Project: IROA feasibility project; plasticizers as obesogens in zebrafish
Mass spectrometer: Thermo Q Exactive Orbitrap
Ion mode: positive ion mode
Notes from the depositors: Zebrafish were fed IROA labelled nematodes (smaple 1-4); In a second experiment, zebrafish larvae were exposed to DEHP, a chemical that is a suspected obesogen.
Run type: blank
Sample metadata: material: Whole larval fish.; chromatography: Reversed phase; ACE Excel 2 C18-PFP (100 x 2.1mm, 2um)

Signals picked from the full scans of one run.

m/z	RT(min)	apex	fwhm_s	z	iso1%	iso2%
144.065	6.68	4.0e4	3	-	-	-
70.514	6.68	3.9e4	5	-	-	-
83.037	6.69	6.6e4	7	-	-	-
150.091	6.70	1.8e5	3	1	7	-
111.092	6.70	3.7e4	60	-	-	-
151.099	6.70	3.5e4	3	-	-	-
244.128	6.71	2.1e5	2	-	-	-
236.110	6.71	1.0e5	2	1	16	-
90.504	6.72	7.2e4	4	-	-	-
77.999	6.73	7.0e4	2	-	-	-
234.123	6.74	8.4e4	5	1	16	-
171.065	6.74	4.8e4	3	-	-	-
189.076	6.74	5.1e4	2	-	-	-
90.521	6.75	8.6e4	3	-	-	-
100.076	6.75	5.0e4	25	-	-	-
157.133	6.75	3.7e4	2	-	-	-
90.550	6.76	6.6e4	6	-	-	-
129.055	6.76	4.5e4	3	-	-	-
152.107	6.77	1.2e5	2	-	-	-
236.110	6.77	1.7e5	2	1	14	-
99.014	6.77	1.2e5	81	-	-	-
247.167	6.78	1.1e5	22	1	13	-
77.999	6.78	6.7e4	5	-	-	-
111.522	6.78	4.0e4	11	-	-	-
186.149	6.78	6.7e4	2	-	-	-
97.514	6.79	1.3e5	147	-	-	-
159.065	6.80	7.7e4	3	-	-	-
248.124	6.82	2.4e5	2	-	-	-
240.105	6.82	1.2e5	2	1	16	-
90.521	6.82	9.3e4	4	-	-	-
180.159	6.82	8.8e4	2	-	-	-
152.128	6.82	4.8e4	2	-	-	-
128.118	6.82	4.6e4	61	-	-	-
116.546	6.82	4.0e4	2	-	-	-
70.514	6.83	4.0e4	6	-	-	-
201.073	6.83	4.2e4	2	-	-	-
83.536	6.83	9.5e4	21	-	-	-
90.548	6.83	8.4e4	29	-	-	-
77.999	6.83	6.3e4	6	-	-	-
90.507	6.83	5.3e4	2	-	-	-
171.062	6.84	4.9e4	2	-	-	-
81.014	6.84	4.6e4	31	-	-	-
123.093	6.84	3.6e4	3	-	-	-
83.037	6.84	6.5e4	6	-	-	-
99.513	6.85	3.4e5	233	-	-	-
165.113	6.85	7.2e4	2	-	-	-
187.094	6.85	5.1e4	2	-	-	-
152.107	6.85	4.7e4	2	-	-	-
170.117	6.85	9.0e4	2	-	-	-
142.123	6.85	4.9e4	2	-	-	-
156.042	6.87	3.0e5	307	-	-	-
100.510	6.87	1.5e5	97	-	-	-
211.094	6.87	8.6e4	4	-	-	-
219.711	6.87	5.0e4	11	2	38	-
180.102	6.87	4.3e4	2	-	-	-
266.121	6.88	2.2e5	3	1	17	-
273.135	6.88	4.1e4	3	-	-	-
231.125	6.89	7.2e4	2	-	-	-
129.055	6.90	1.8e5	2	-	-	-
122.528	6.90	5.0e4	3	-	-	-
83.037	6.91	7.0e4	3	-	-	-
125.031	6.91	5.7e4	2	-	-	-
210.112	6.92	1.3e5	10	-	-	-
183.099	6.95	9.2e4	2	-	-	-
143.106	6.95	6.0e4	3	-	-	-
83.037	6.95	6.3e4	1	-	-	-
166.086	6.96	5.8e4	2	-	-	-
83.536	6.97	8.3e4	6	-	-	-
77.999	6.97	6.6e4	14	-	-	-
90.055	6.98	1.4e5	16	-	-	-
70.514	6.98	4.4e4	15	-	-	-
178.123	6.99	2.4e5	9	1	13	-
90.521	6.99	1.0e5	8	-	-	-
130.065	6.99	6.6e4	7	-	-	-
173.129	7.00	7.3e4	2	-	-	-
224.127	7.00	5.9e4	2	1	20	-
181.072	7.00	5.2e4	2	-	-	-
229.104	7.01	3.5e4	4	-	-	-
183.063	7.03	9.3e4	2	-	-	-
168.065	7.03	9.0e4	2	-	-	-
134.037	7.04	1.5e5	2	-	-	-
83.037	7.04	7.2e4	6	-	-	-
111.522	7.04	3.9e4	13	-	-	-
129.055	7.04	1.7e5	2	-	-	-
111.044	7.04	1.6e5	2	1	7	-
122.528	7.04	1.5e5	2	-	-	-
101.060	7.04	8.5e4	3	-	-	-
147.065	7.04	5.7e4	2	-	-	-
169.047	7.04	4.6e4	2	-	-	-
134.044	7.04	2.3e5	2	-	-	-
83.536	7.04	9.3e4	24	-	-	-
90.550	7.06	7.2e4	2	-	-	-
256.129	7.06	4.9e4	4	-	-	-
274.140	7.06	4.6e4	3	-	-	-
183.099	7.06	4.4e4	5	-	-	-
139.052	7.06	5.6e4	2	-	-	-
256.175	7.07	1.8e5	2	1	13	-
284.206	7.07	9.3e4	2	1	14	-
168.102	7.07	4.7e4	2	-	-	-
90.503	7.07	8.0e4	12	-	-	-
